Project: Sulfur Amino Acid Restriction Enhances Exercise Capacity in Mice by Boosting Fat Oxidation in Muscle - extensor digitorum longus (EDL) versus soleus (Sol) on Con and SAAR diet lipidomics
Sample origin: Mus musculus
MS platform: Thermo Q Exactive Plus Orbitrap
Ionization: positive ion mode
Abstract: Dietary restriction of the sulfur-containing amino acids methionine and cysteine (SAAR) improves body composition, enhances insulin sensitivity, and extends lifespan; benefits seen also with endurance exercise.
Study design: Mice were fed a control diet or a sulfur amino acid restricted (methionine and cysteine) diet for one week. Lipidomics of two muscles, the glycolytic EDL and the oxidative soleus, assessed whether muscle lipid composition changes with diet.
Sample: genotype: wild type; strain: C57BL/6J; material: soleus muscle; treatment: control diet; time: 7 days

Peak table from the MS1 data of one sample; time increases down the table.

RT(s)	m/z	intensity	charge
477	399.177	3.3e5	-
477	405.260	3.2e5	-
477	327.158	2.8e5	-
479	639.365	2.2e6	1
479	313.273	9.9e5	-
479	687.443	8.3e5	-
479	442.388	5.9e5	-
479	411.346	4.9e5	-
479	333.242	4.5e5	-
479	514.410	3.8e5	-
479	383.278	3.4e5	-
479	612.467	3.4e5	-
480	590.425	2.3e6	1
480	405.354	1.5e6	-
480	688.519	1.1e6	1
480	468.368	8.3e5	1
480	343.203	7.8e5	-
480	496.435	7.5e5	1
480	605.381	6.1e5	1
480	291.252	5.7e5	-
480	395.315	5.2e5	-
480	279.159	3.5e5	-
480	613.276	3.3e5	-
480	482.324	2.8e5	-
480	355.320	2.5e5	-
482	422.323	2.4e6	1
482	301.141	1.9e6	1
482	368.351	7.3e5	-
482	400.086	5.2e5	-
482	354.263	4.9e5	-
482	419.312	4.5e5	-
482	619.438	3.2e5	-
483	454.373	1.1e6	1
483	590.321	8.6e5	-
483	574.315	5.8e5	1
483	341.268	4.6e5	-
483	318.206	4.6e5	-
483	384.273	3.2e5	-
483	950.522	2.7e5	-
484	546.399	2.1e6	1
484	644.493	1.7e6	1
484	356.279	9.3e5	-
484	353.304	7.4e5	-
484	351.325	7.2e5	-
484	333.314	6.5e5	-
484	361.234	4.0e5	-
484	400.600	3.8e5	-
484	391.319	2.8e5	-
486	357.347	1.4e6	1
486	365.304	6.9e5	1
487	341.304	2.4e6	-
487	255.210	2.0e6	1
487	253.216	7.8e5	-
487	274.224	7.0e5	-
487	934.528	6.0e5	1
487	390.336	5.6e5	-
487	361.190	5.0e5	-
487	336.289	4.7e5	-
487	316.226	4.1e5	-
487	478.292	4.0e5	-
487	400.595	3.3e5	-
487	596.334	2.8e5	-
487	704.412	2.8e5	-
487	670.509	2.5e5	-
487	331.226	2.5e5	-
489	297.278	2.4e6	1
489	600.467	2.3e6	1
489	367.320	1.3e6	1
489	410.346	1.0e6	-
489	349.309	9.8e5	-
489	286.310	9.2e5	-
489	313.213	8.7e5	-
489	502.292	7.4e5	-
489	296.294	7.1e5	-
489	636.386	7.0e5	1
489	542.321	7.0e5	1
489	311.200	6.7e5	-
489	265.194	6.1e5	-
489	484.399	5.1e5	-
489	512.430	4.7e5	-
489	966.517	4.0e5	-
489	702.398	3.7e5	1
489	416.279	3.6e5	-
489	470.419	3.5e5	-
489	652.381	3.4e5	-
489	467.372	3.3e5	-
489	528.425	3.1e5	-
489	405.335	3.1e5	-
489	398.305	2.8e5	-
489	916.517	2.8e5	-
489	389.302	2.7e5	-
490	502.373	2.1e6	1
490	253.194	1.8e6	1
490	548.274	3.6e5	-
490	279.174	3.5e5	-
490	746.561	3.1e5	-
490	413.231	3.0e5	-
490	491.253	3.0e5	-
490	430.258	3.0e5	-
490	418.273	2.9e5	-
490	354.242	2.9e5	-
490	321.182	2.5e5	-
490	790.587	2.5e5	-
490	507.329	2.5e5	-
491	722.446	4.1e5	1
491	918.533	3.3e5	-
491	385.273	2.7e5	-
493	631.469	1.6e6	1
493	351.308	1.5e6	-
493	444.367	1.3e6	1
493	322.273	6.6e5	-
493	426.074	5.9e5	-
493	255.174	5.4e5	-
493	676.417	5.3e5	1
493	570.354	5.2e5	1
493	364.320	4.2e5	-
493	627.389	3.9e5	-
493	377.304	3.4e5	-
493	596.355	3.3e5	-
493	405.296	3.0e5	-
493	421.367	2.8e5	-
494	597.379	9.6e5	1
494	349.294	9.4e5	-
494	935.624	7.5e5	1
494	583.363	5.8e5	1
494	609.379	5.2e5	-
494	366.320	4.9e5	-
494	668.412	3.9e5	-
494	611.395	3.1e5	-
494	626.513	2.8e5	-
494	461.339	2.6e5	-
496	312.362	1.8e6	1
496	458.347	1.4e6	1
496	297.184	1.1e6	-
496	265.252	7.2e5	-
496	702.535	5.2e5	1
496	426.637	4.7e5	-
496	463.302	2.6e5	-
497	269.189	1.2e6	-
497	546.355	9.6e5	1
497	291.267	8.6e5	1
497	704.435	7.1e5	1
497	554.287	6.5e5	1
497	324.289	3.6e5	-
497	355.187	3.6e5	-
497	430.293	3.2e5	-
497	331.262	2.5e5	-
497	532.257	2.5e5	-
498	315.195	2.5e6	1
498	730.566	1.4e6	1
498	380.257	1.3e6	1
498	351.289	6.6e5	1
498	462.305	6.3e5	-
498	370.213	6.2e5	-
500	273.096	2.5e6	1
500	259.153	2.3e6	1
500	729.453	2.2e6	1
500	827.438	2.0e6	1
500	297.159	1.5e6	1
500	441.188	8.9e5	-
500	504.352	8.4e5	1
500	269.138	7.2e5	-
500	461.284	5.2e5	-
500	466.425	4.4e5	1
500	594.375	4.3e5	1
500	420.259	4.2e5	-
500	843.582	3.5e5	2
500	492.316	3.3e5	-
500	724.498	3.0e5	-
500	528.308	2.8e5	-
501	267.174	1.6e6	1
501	414.321	9.2e5	-
501	658.509	7.8e5	1
501	762.456	3.2e5	-
501	334.294	2.6e5	-
503	500.372	2.0e6	1
503	297.242	1.3e6	1
503	399.357	1.0e6	1
503	991.671	6.0e5	-
503	821.569	4.6e5	2
503	571.236	4.5e5	-
503	314.268	4.2e5	-
503	327.249	3.5e5	-
503	397.294	3.5e5	-
503	419.276	3.1e5	-
504	379.320	2.1e6	1
504	463.130	4.6e5	-
504	297.082	4.3e5	-
504	473.344	3.9e5	-
505	267.210	2.3e6	1
505	333.275	1.7e6	1
505	285.184	1.2e6	1
505	475.296	6.8e5	1
505	356.351	6.3e5	-
505	410.398	6.1e5	-
505	538.313	5.6e5	-
505	371.100	4.9e5	-
505	275.273	4.8e5	-
505	293.283	4.6e5	-
505	315.228	3.1e5	-
